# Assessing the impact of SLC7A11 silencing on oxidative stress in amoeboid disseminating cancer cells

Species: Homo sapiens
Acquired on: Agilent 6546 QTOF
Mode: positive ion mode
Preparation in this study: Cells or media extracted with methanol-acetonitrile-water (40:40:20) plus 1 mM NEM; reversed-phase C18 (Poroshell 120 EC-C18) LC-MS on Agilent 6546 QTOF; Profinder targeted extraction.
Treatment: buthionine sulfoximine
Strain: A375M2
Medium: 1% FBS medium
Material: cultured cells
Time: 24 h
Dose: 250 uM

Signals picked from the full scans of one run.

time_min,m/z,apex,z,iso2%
6.75,113.070,2.1e4,-,-
6.75,245.050,7.3e3,-,-
6.75,414.996,5.9e3,-,-
6.75,436.977,4.4e3,-,-
6.77,127.058,6.5e3,-,-
6.80,396.897,8.9e3,-,-
6.82,959.961,5.3e3,-,-
6.84,266.927,5.9e3,-,-
6.84,959.972,4.4e3,-,-
6.92,304.874,4.2e3,-,-
6.95,239.966,1.6e4,-,-
6.95,236.910,5.6e3,-,-
6.97,398.886,4.6e3,-,-
6.99,100.963,5.7e3,-,-
6.99,275.060,4.6e3,-,-
7.00,445.007,5.6e3,-,-
7.00,288.910,4.1e3,-,-
7.02,306.890,4.3e3,-,-
7.02,112.006,4.2e3,-,-
7.05,185.101,1.0e4,-,-
7.05,396.889,8.2e3,-,-
7.05,215.015,5.7e3,-,-
7.05,406.943,4.5e3,-,-
7.05,502.819,4.1e3,-,-
7.07,153.073,9.5e3,-,-
7.07,574.831,5.6e3,-,-
7.07,254.082,5.5e3,-,-
7.09,213.086,7.9e3,-,-
7.09,380.867,7.7e3,-,-
7.09,143.081,5.9e3,-,-
7.10,197.924,7.1e3,-,-
7.10,200.900,5.5e3,-,-
7.10,181.930,4.4e3,-,-
7.12,118.947,8.0e3,-,-
7.12,128.070,7.3e3,-,-
7.14,282.892,8.4e3,-,-
7.14,274.895,4.3e3,-,-
7.15,157.097,6.0e3,-,-
7.15,253.089,4.1e3,-,-
7.17,302.891,2.0e4,-,-
7.17,124.075,1.3e4,-,-
7.17,202.179,1.3e4,-,-
7.17,152.078,7.8e3,-,-
7.17,286.914,4.9e3,-,-
7.17,334.863,4.5e3,-,-
7.19,180.929,2.3e4,-,-
7.20,278.906,1.6e4,1,-
7.20,110.008,1.5e4,-,-
7.20,207.923,5.5e3,-,-
7.20,642.741,4.6e3,-,-
7.22,214.927,1.7e4,-,-
7.22,226.897,7.1e3,-,-
7.24,233.890,6.8e3,-,-
7.25,200.937,6.9e3,-,-
7.25,574.834,4.9e3,-,-
7.25,120.953,4.3e3,-,-
7.25,174.877,4.3e3,-,-
7.25,135.063,4.1e3,-,-
7.27,626.779,6.2e3,-,-
7.27,352.873,4.8e3,-,-
7.27,106.065,4.3e3,-,-
7.29,198.918,5.7e3,-,-
7.32,218.910,8.2e3,-,-
7.32,418.866,5.5e3,-,-
7.34,200.929,1.7e4,-,-
7.34,314.878,7.5e3,-,-
7.34,109.942,5.7e3,-,-
7.35,206.929,4.9e3,-,-
7.35,572.850,4.6e3,-,-
7.35,318.898,4.4e3,-,-
7.37,182.927,5.6e3,-,-
7.37,454.869,4.9e3,-,-
7.39,648.753,5.1e3,-,-
7.39,356.893,4.8e3,-,-
7.39,436.822,4.5e3,-,-
7.39,413.849,4.4e3,-,-
7.40,356.884,5.1e3,-,-
7.42,574.842,4.4e3,-,-
7.44,298.869,1.5e4,-,-
7.44,626.770,6.8e3,-,-
7.44,320.851,4.9e3,-,-
7.44,802.731,4.5e3,-,-
7.47,228.923,9.4e3,-,-
7.49,450.810,9.3e3,-,-
7.52,420.856,1.2e4,-,-
7.54,129.102,9.0e3,-,-
7.54,959.960,4.8e3,-,-
7.54,654.767,4.8e3,-,-
7.54,252.872,4.1e3,-,-
7.55,268.916,7.0e3,-,-
7.55,394.852,6.1e3,-,-
7.55,203.222,5.1e3,-,-
7.57,328.269,8.6e3,1,-
7.57,200.139,6.4e3,-,-
7.57,642.737,4.2e3,-,-
7.57,255.944,4.2e3,-,-
7.59,343.959,5.1e3,-,-
7.59,358.882,4.8e3,-,-
7.60,396.898,7.6e3,-,-
7.60,126.127,6.5e3,-,-
7.60,670.736,4.3e3,-,-
7.62,130.049,7.8e3,-,-
7.62,252.865,6.6e3,-,-
7.62,178.897,5.1e3,-,-
7.65,127.072,1.1e4,-,-
7.65,160.180,6.3e3,-,-
7.67,158.968,8.4e3,-,-
7.67,648.754,5.4e3,-,-
7.67,326.868,5.3e3,-,-
7.67,324.911,4.7e3,-,-
7.67,472.792,4.5e3,-,-
7.67,282.904,4.5e3,-,-
7.69,244.945,5.3e3,-,-
7.70,246.944,5.3e3,-,-
7.70,780.754,4.7e3,-,-
7.74,304.886,8.6e3,-,-
7.74,418.867,6.1e3,-,-
7.74,574.835,4.8e3,-,-
7.75,396.893,7.1e3,-,-
7.75,410.817,5.5e3,-,-
7.77,271.917,4.8e3,-,-
7.79,394.874,4.3e3,-,-
7.79,321.872,4.2e3,-,-
7.80,764.789,4.3e3,-,-
7.80,594.834,4.2e3,-,-
7.80,462.844,4.1e3,-,-
7.82,721.909,7.1e3,-,-
7.82,594.843,4.5e3,-,-
7.82,824.715,4.4e3,-,-
7.84,786.762,4.6e3,-,-
7.84,589.913,4.4e3,-,-
7.84,550.869,4.4e3,-,-
7.84,430.850,4.4e3,-,-
7.85,743.893,8.0e3,-,-
7.85,198.962,5.8e3,-,-
7.85,765.874,4.9e3,-,-
7.87,508.003,2.1e4,1,-
7.87,545.948,1.7e4,-,-
7.87,567.930,1.5e4,1,-
7.87,529.982,1.2e4,-,-
7.87,551.964,6.7e3,-,-
7.87,296.863,5.3e3,-,-
7.89,171.148,6.1e3,-,-
7.90,186.095,9.0e3,-,-
7.90,428.035,6.6e3,-,-
7.90,542.067,6.5e3,-,-
7.90,280.090,5.9e3,-,-
7.90,112.049,5.4e3,-,-
7.90,271.126,5.1e3,-,-
7.90,360.024,4.7e3,-,-
7.92,231.097,2.5e4,-,-
7.92,254.112,2.2e4,-,-
7.92,121.064,2.1e4,-,-
7.92,214.154,2.0e4,-,-
7.92,182.044,1.8e4,-,-
7.92,313.222,1.7e4,-,-
7.92,170.081,1.7e4,-,-
7.92,107.049,1.6e4,-,-
7.92,105.044,1.4e4,-,-
7.92,187.107,1.3e4,-,-
7.92,256.165,1.3e4,-,-
7.92,472.044,1.3e4,-,-
7.92,103.054,1.2e4,-,-
7.92,233.112,1.2e4,-,-
7.92,328.197,1.2e4,-,-
7.92,162.065,1.2e4,-,-
7.92,258.108,1.2e4,-,-
7.92,173.092,1.1e4,-,-
7.92,194.117,1.1e4,-,-
7.92,215.102,1.1e4,-,-
7.92,134.060,1.1e4,-,-
7.92,116.089,1.1e4,-,-
7.92,327.079,1.1e4,-,-
7.92,370.103,1.1e4,-,-
7.92,137.059,1.0e4,-,-
7.92,118.065,1.0e4,-,-
7.92,115.123,9.7e3,-,-
7.92,250.092,9.5e3,-,-
7.92,371.228,9.5e3,-,-
7.92,313.150,9.4e3,-,-
7.92,304.065,9.3e3,-,-
7.92,316.113,9.2e3,-,-
7.92,237.134,9.1e3,-,-
7.92,305.097,8.9e3,-,-
7.92,244.128,8.6e3,-,-
7.92,194.044,8.4e3,-,-
7.92,355.142,8.4e3,-,-
7.92,190.107,8.4e3,-,-
7.92,201.123,8.4e3,-,-
7.92,266.186,7.6e3,-,-
7.92,258.060,7.5e3,-,-
7.92,108.044,7.4e3,-,-
7.92,355.233,7.3e3,-,-
7.92,227.135,7.3e3,-,-
7.92,127.086,7.3e3,-,-
7.92,100.039,7.3e3,-,-
7.92,535.986,7.2e3,-,-
7.92,158.153,7.0e3,-,-
7.92,114.054,6.9e3,-,-
7.92,298.096,6.8e3,-,-
7.92,112.075,6.7e3,-,-
7.92,686.096,6.6e3,-,-
7.92,247.128,6.5e3,-,-
7.92,259.074,6.1e3,-,-
7.92,250.103,6.1e3,-,-
7.92,263.122,6.0e3,-,-
7.92,817.066,6.0e3,-,-
7.92,188.091,5.9e3,-,-
7.92,134.027,5.9e3,-,-
7.92,115.086,5.7e3,-,-
7.92,116.070,5.7e3,-,-
7.92,105.036,5.6e3,-,-
7.92,113.023,5.5e3,-,-
7.92,212.054,5.5e3,-,-
7.92,152.056,5.5e3,-,-
7.92,840.073,5.4e3,-,-
7.92,135.043,5.4e3,-,-
7.92,213.068,5.2e3,-,-
7.92,138.054,4.7e3,-,-
7.92,203.102,4.6e3,-,-
7.92,146.044,4.6e3,-,-
7.92,160.096,4.2e3,-,-
7.92,494.295,4.2e3,-,-
7.94,581.186,2.3e4,-,-
7.94,112.112,1.9e4,-,-
7.94,310.072,1.7e4,-,-
7.94,303.105,1.7e4,-,-
7.94,353.217,1.7e4,1,-
7.94,210.104,1.6e4,-,-
7.94,245.092,1.5e4,-,-
7.94,249.134,1.5e4,-,-
7.94,343.233,1.3e4,-,-
7.94,129.138,1.3e4,-,-
7.94,366.077,1.2e4,-,-
7.94,757.149,1.2e4,-,-
7.94,276.094,1.0e4,-,-
7.94,285.105,1.0e4,-,-
7.94,263.095,9.4e3,-,-
7.94,661.996,8.8e3,-,-
7.94,198.086,7.8e3,-,-
7.94,470.058,7.6e3,-,-
7.94,175.107,7.4e3,-,-
7.94,160.060,5.4e3,-,-
7.94,366.040,5.2e3,-,-
7.94,140.070,4.8e3,-,-
7.94,114.091,4.3e3,-,-
7.94,152.031,4.2e3,-,-
7.94,494.026,4.2e3,-,-
7.94,164.081,4.1e3,-,-
7.95,316.087,2.4e4,1,-
7.95,326.131,1.8e4,1,-
7.95,124.075,1.8e4,-,-
7.95,346.012,1.5e4,-,-
7.95,155.117,1.5e4,-,-
7.95,269.109,1.2e4,-,-
7.95,492.049,9.3e3,-,-
7.95,113.070,9.1e3,-,-
7.95,229.117,8.0e3,-,-
7.95,158.081,6.5e3,-,-
7.95,332.022,6.2e3,-,-
7.95,216.054,5.7e3,-,-
7.95,683.978,5.2e3,-,-
7.95,287.123,5.0e3,-,-
7.95,124.037,4.8e3,-,-
7.95,214.070,4.6e3,-,-
7.95,154.049,4.5e3,-,-
7.95,117.057,4.2e3,-,-
7.95,106.065,4.1e3,-,-
7.97,231.133,1.5e4,-,-
7.97,193.096,1.5e4,-,-
7.97,305.133,1.5e4,-,-
7.97,239.101,1.3e4,-,-
7.97,190.070,7.3e3,-,-
7.97,144.065,7.0e3,-,-
7.97,259.128,7.0e3,-,-
7.97,172.096,4.5e3,-,-
7.99,327.115,2.3e4,1,-
7.99,217.117,2.0e4,-,-
7.99,634.986,1.9e4,-,-
7.99,213.086,1.6e4,-,-
7.99,186.075,1.5e4,-,-
7.99,195.075,1.4e4,-,-
7.99,153.065,1.4e4,-,-
7.99,259.092,1.1e4,-,-
7.99,481.003,1.0e4,-,-
7.99,110.975,8.1e3,-,-
7.99,656.964,7.3e3,-,-
7.99,354.164,7.1e3,-,-
7.99,496.969,6.6e3,-,-
7.99,159.064,5.5e3,-,-
7.99,620.997,4.9e3,-,-
7.99,313.136,4.4e3,-,-
7.99,421.075,4.1e3,-,-
8.00,232.043,1.8e4,-,-
8.00,139.086,1.7e4,-,-
8.00,281.073,1.4e4,-,-
8.00,239.033,1.2e4,-,-
8.00,376.147,1.0e4,-,-
8.00,443.045,9.9e3,-,-
8.00,401.007,9.6e3,-,-
8.00,445.034,8.2e3,-,-
8.00,414.996,8.1e3,-,-
8.00,101.071,6.7e3,-,-
8.00,285.038,6.6e3,-,-
8.00,232.052,5.6e3,-,-
8.00,146.080,5.3e3,-,-
8.00,242.099,5.1e3,-,-
8.00,753.101,4.4e3,-,-
8.00,137.070,4.3e3,-,-
8.00,122.027,4.2e3,-,-
8.02,153.102,1.4e4,-,-
8.02,374.915,1.2e4,-,-
8.02,731.123,1.1e4,-,-
8.02,396.894,9.0e3,-,-
8.02,202.016,8.7e3,-,-
8.02,555.158,8.7e3,-,-
8.02,228.115,6.7e3,-,-
8.02,233.098,6.6e3,-,-
8.02,668.997,6.1e3,-,-
8.02,265.116,5.7e3,-,-
8.02,311.120,5.4e3,-,-
8.02,125.071,5.4e3,-,-
8.02,781.101,4.6e3,-,-
8.02,647.004,4.2e3,-,-
8.04,196.125,2.4e4,-,-
8.04,317.071,2.4e4,1,-
8.04,213.123,2.3e4,-,-
8.04,311.054,2.2e4,-,-
8.04,122.096,1.9e4,-,-
8.04,662.981,1.9e4,1,-
8.04,285.081,1.8e4,-,-
8.04,313.082,1.6e4,-,-
8.04,583.154,1.4e4,-,-
8.04,142.086,1.4e4,-,-
8.04,471.040,1.3e4,-,-
8.04,286.175,1.3e4,-,-
8.04,169.133,1.3e4,-,-
8.04,493.032,1.3e4,-,-
8.04,473.029,1.0e4,-,-
8.04,455.027,1.0e4,-,-
8.04,256.113,9.8e3,-,-
8.04,535.198,9.8e3,-,-
8.04,759.118,9.3e3,-,-
8.04,243.133,9.1e3,-,-
8.04,291.100,6.8e3,-,-
8.04,249.054,6.6e3,-,-
8.04,160.075,6.0e3,-,-
8.04,296.121,5.7e3,-,-
8.04,648.993,4.4e3,-,-
8.04,507.203,4.3e3,-,-
8.05,230.057,2.2e4,-,-
8.05,352.110,1.4e4,-,-
8.05,279.072,6.8e3,-,-
8.05,318.964,5.2e3,-,-
8.05,320.953,5.2e3,-,-
8.07,322.136,1.6e4,-,-
8.07,292.958,6.8e3,-,-
8.09,460.984,1.2e4,-,-
8.09,291.037,1.2e4,-,-
8.09,285.021,8.3e3,-,-
8.09,199.143,7.0e3,-,-
8.09,482.965,6.5e3,-,-
8.09,186.058,6.2e3,-,-
8.09,197.989,5.1e3,-,-
8.10,218.047,9.0e3,-,-
8.10,236.909,4.4e3,-,-
8.12,374.903,1.3e4,-,-
8.12,271.212,8.4e3,-,-
8.12,270.180,7.7e3,-,-
8.12,706.943,6.9e3,-,-
8.12,473.040,6.1e3,-,-
8.12,138.091,5.6e3,-,-
8.12,396.828,4.2e3,-,-
8.12,418.242,4.1e3,-,-
8.14,521.333,2.0e4,-,-
8.14,102.091,1.9e4,-,-
8.14,193.138,1.8e4,2,-
8.14,508.998,1.4e4,1,-
8.14,428.285,1.4e4,1,-
8.14,243.182,1.4e4,2,-
8.14,123.116,9.8e3,-,-
8.14,684.959,8.6e3,-,-
8.14,334.146,8.6e3,-,-
8.14,530.981,7.6e3,-,-
8.14,524.964,7.2e3,-,-
8.14,700.927,7.0e3,-,-
8.14,102.943,6.6e3,-,-
8.14,339.052,5.3e3,-,-
8.14,324.215,5.1e3,-,-
8.14,515.015,4.9e3,-,-
8.14,429.208,4.8e3,-,-
8.14,860.920,4.7e3,-,-
8.15,202.107,1.9e4,1,-
8.15,566.844,1.1e4,-,-
8.15,523.329,7.1e3,-,-
8.15,328.098,6.7e3,-,-
8.15,333.035,5.4e3,-,-
8.15,145.049,5.0e3,-,-
8.15,610.390,4.8e3,-,-
8.15,510.826,4.3e3,-,-
